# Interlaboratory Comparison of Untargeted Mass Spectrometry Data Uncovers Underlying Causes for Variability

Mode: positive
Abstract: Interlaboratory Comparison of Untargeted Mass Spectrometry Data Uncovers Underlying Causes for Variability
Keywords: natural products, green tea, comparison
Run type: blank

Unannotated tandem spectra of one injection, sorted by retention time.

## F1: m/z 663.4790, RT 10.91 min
609.398 10
608.395 41
607.391 100
553.333 5
552.331 23
551.328 59
496.267 5
495.264 19
429.088 4
341.020 3
301.158 3

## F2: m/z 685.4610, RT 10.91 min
431.083 5
430.091 13
429.087 22
385.181 3
373.104 13
372.103 23
371.162 3
371.102 69
357.067 20
356.070 33
355.070 100
341.017 5
299.077 5
298.082 10
297.083 30
282.051 8
281.051 32
224.069 3
223.065 34
177.114 4
150.084 6
133.087 4
89.059 5

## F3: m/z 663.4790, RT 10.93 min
609.399 10
608.395 45
607.392 100
553.337 5
552.333 23
551.329 62
496.270 7
495.266 20
429.089 2
301.159 3

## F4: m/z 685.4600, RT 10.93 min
491.131 4
431.089 8
430.089 18
429.089 27
373.098 15
372.100 29
371.102 71
357.068 18
356.070 32
355.070 100
341.021 5
299.080 4
298.080 14
297.083 33
282.048 8
281.051 30
224.066 7
223.064 30
177.113 7
133.087 5
89.061 4

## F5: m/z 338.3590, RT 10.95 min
298.312 2
281.051 2
258.269 2
257.267 18
256.310 2
256.264 100

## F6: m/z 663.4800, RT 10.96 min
609.399 11
608.395 46
607.391 100
553.336 5
552.332 26
551.329 65
496.269 7
495.267 21
301.156 3

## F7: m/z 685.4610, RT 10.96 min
667.537 5
430.087 13
429.092 25
373.101 6
372.101 40
371.103 88
358.075 7
357.070 16
356.073 33
355.071 100
298.081 9
297.082 26
281.050 37
229.147 5
223.065 34
133.089 18
89.061 14

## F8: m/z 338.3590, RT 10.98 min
298.313 3
281.053 5
258.272 2
257.268 20
256.265 100

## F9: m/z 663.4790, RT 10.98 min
609.399 10
608.395 44
607.391 100
553.335 5
552.333 24
551.329 65
496.269 7
495.265 18
301.156 2

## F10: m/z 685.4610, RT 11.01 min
667.536 22
537.483 12
524.478 11
430.088 15
429.086 16
397.298 9
373.101 10
372.103 35
371.101 78
357.146 11
357.071 19
356.073 39
355.071 100
297.084 30
282.049 10
281.049 32
223.064 39
221.133 13
211.130 9
177.109 9
133.086 27

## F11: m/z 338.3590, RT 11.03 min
321.321 2
303.304 3
298.309 7
283.051 3
282.052 4
281.052 13
258.269 2
257.267 19
256.263 100
111.117 2
97.102 2
95.086 2
83.085 2

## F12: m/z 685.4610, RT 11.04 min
668.960 17
668.539 27
523.471 18
439.283 18
429.085 23
415.259 21
413.285 17
385.182 19
373.110 22
372.101 34
371.162 37
371.101 100
357.066 23
356.069 39
355.070 83
297.086 42
283.262 17
281.050 40
223.064 38
177.111 44
133.088 35

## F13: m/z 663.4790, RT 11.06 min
609.398 9
608.395 41
607.391 100
553.333 5
552.333 21
551.330 65
496.269 5
495.267 20
301.157 4
245.093 3

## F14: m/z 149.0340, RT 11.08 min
147.026 19
136.068 24
135.967 19
134.062 17
134.013 20
126.053 16
124.967 22
121.078 14
121.028 37
117.961 19
115.966 100
109.014 21
108.046 37
107.089 18
107.056 21
106.962 23
106.950 18
105.955 58
102.992 27
96.081 17
95.081 25
93.034 21
92.053 15
91.056 54
88.004 18
81.069 16
67.029 48

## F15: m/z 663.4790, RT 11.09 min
609.396 8
608.394 43
607.391 100
553.328 4
552.333 27
551.329 62
496.272 5
495.266 19
483.359 2
301.156 5
245.093 3
219.176 3

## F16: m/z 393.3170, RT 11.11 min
355.378 15
355.069 13
354.375 67
354.331 5
282.176 5
281.172 15
266.994 18
168.040 17
167.035 12
151.028 19
150.028 63
149.024 100
111.118 4
97.106 6
71.083 6

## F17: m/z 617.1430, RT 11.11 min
577.404 100

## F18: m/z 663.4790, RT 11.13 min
609.396 10
608.395 45
607.391 100
553.330 4
552.332 25
551.328 64
496.270 6
495.267 23
483.355 4
301.159 6
245.094 3
219.175 3

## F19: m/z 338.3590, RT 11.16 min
322.319 24
321.316 100
304.308 21
303.305 74
256.264 22
254.248 10
240.232 10
212.202 10
184.171 9
177.164 12
170.156 10
163.149 20
156.138 13
153.129 9
149.133 28
142.124 15
139.113 13
137.133 10
135.118 31
128.108 22
125.134 14
125.097 13
123.118 16
121.103 20
114.093 23
111.118 34
111.081 12
109.102 22
100.077 17
97.102 42
95.087 26
85.102 10
83.086 39
81.071 19
71.086 10
69.070 17

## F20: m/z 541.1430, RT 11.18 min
541.449 1
541.371 1
541.191 2
541.122 100

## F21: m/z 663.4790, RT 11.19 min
609.395 11
608.395 43
607.391 100
553.336 4
552.332 22
551.329 60
496.271 7
495.265 20
483.362 2
301.157 6
245.094 4
219.174 3

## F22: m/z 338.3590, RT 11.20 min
322.319 26
321.316 100
304.309 21
303.306 82
256.264 19
240.232 10
226.218 11
198.186 11
177.165 13
170.154 12
163.149 19
156.139 11
153.128 10
149.133 29
142.123 16
139.113 12
137.133 10
135.118 31
128.109 21
125.133 15
125.097 14
123.118 17
121.102 23
114.092 24
111.118 33
111.081 12
109.102 25
107.087 12
100.077 15
97.102 48
95.087 29
85.102 12
83.086 41
81.071 19
71.086 11
69.070 18

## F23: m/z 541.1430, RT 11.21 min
541.448 1
541.371 1
541.189 3
541.121 100
541.053 1

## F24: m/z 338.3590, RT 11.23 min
322.319 23
321.316 100
304.307 20
303.305 91
281.052 18
256.264 35
212.202 11
198.186 11
184.170 11
177.165 13
170.155 14
163.149 20
156.139 11
149.134 27
142.124 15
139.113 11
137.133 11
135.118 33
128.108 22
125.133 14
125.097 13
123.117 14
121.102 20
114.093 24
111.118 35
111.081 14
109.102 23
100.077 17
97.102 52
97.065 11
95.086 25
85.102 14
83.086 41
81.070 23
71.086 12
69.070 19

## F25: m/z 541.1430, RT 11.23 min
541.440 1
541.373 1
541.189 3
541.121 100
541.053 1

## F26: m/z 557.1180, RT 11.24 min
519.443 100
518.488 18
518.443 17
517.478 72
517.446 29
283.265 36

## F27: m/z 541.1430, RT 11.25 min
541.438 1
541.189 3
541.121 100
541.056 1

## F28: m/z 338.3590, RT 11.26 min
322.319 25
321.316 100
304.308 23
303.305 75
282.052 12
281.052 45
257.267 10
256.264 59
212.201 14
198.187 10
184.170 13
177.166 12
170.155 10
163.149 21
149.133 26
142.124 18
139.113 15
135.118 34
128.107 22
125.133 13
125.097 15
123.118 17
121.103 21
114.093 24
111.118 32
111.081 12
109.103 26
107.086 10
100.076 18
97.103 48
97.066 10
95.087 30
85.102 10
83.086 45
81.071 23
69.070 13

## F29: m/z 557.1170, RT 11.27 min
519.476 23
519.438 100
518.456 39
517.475 54
517.446 32
517.423 17
515.435 18
439.287 20
400.988 28
283.262 20

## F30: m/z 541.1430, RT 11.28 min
541.443 1
541.191 3
541.121 100
541.052 1

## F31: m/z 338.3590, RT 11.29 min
322.319 24
321.316 100
304.308 19
303.304 83
298.310 12
282.052 18
281.052 56
257.266 12
256.264 67
198.186 14
177.164 12
170.154 13
163.148 19
156.140 13
149.133 27
142.123 13
139.113 12
137.134 16
135.118 30
128.107 20
125.132 16
125.097 13
123.117 19
121.102 19
114.092 20
111.118 33
111.081 15
109.102 26
97.102 52
97.065 13
95.086 28
85.102 13
83.086 44
81.070 17
71.086 13
69.070 16

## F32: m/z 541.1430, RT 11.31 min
541.438 1
541.191 3
541.121 100

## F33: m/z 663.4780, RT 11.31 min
609.396 10
608.394 44
607.391 100
553.336 4
552.332 22
551.328 63
496.269 6
495.265 20
483.363 2
301.156 5
245.092 3
219.176 3

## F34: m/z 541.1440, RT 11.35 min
541.441 1
541.192 3
541.122 100

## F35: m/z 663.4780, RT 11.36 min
609.398 10
608.394 44
607.391 100
553.335 5
552.332 25
551.328 63
496.268 6
495.265 21
355.070 2
301.157 4
245.095 2
219.174 2

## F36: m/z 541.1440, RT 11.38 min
541.440 1
541.194 3
541.123 100

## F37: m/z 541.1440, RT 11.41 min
541.439 1
541.320 1
541.194 3
541.122 100

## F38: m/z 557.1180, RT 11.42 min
519.442 100
517.473 80
283.266 30

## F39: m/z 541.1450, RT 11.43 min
541.440 1
541.321 1
541.194 3
541.122 100

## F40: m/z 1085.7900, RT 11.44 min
1085.853 3
1085.754 100
1085.653 1
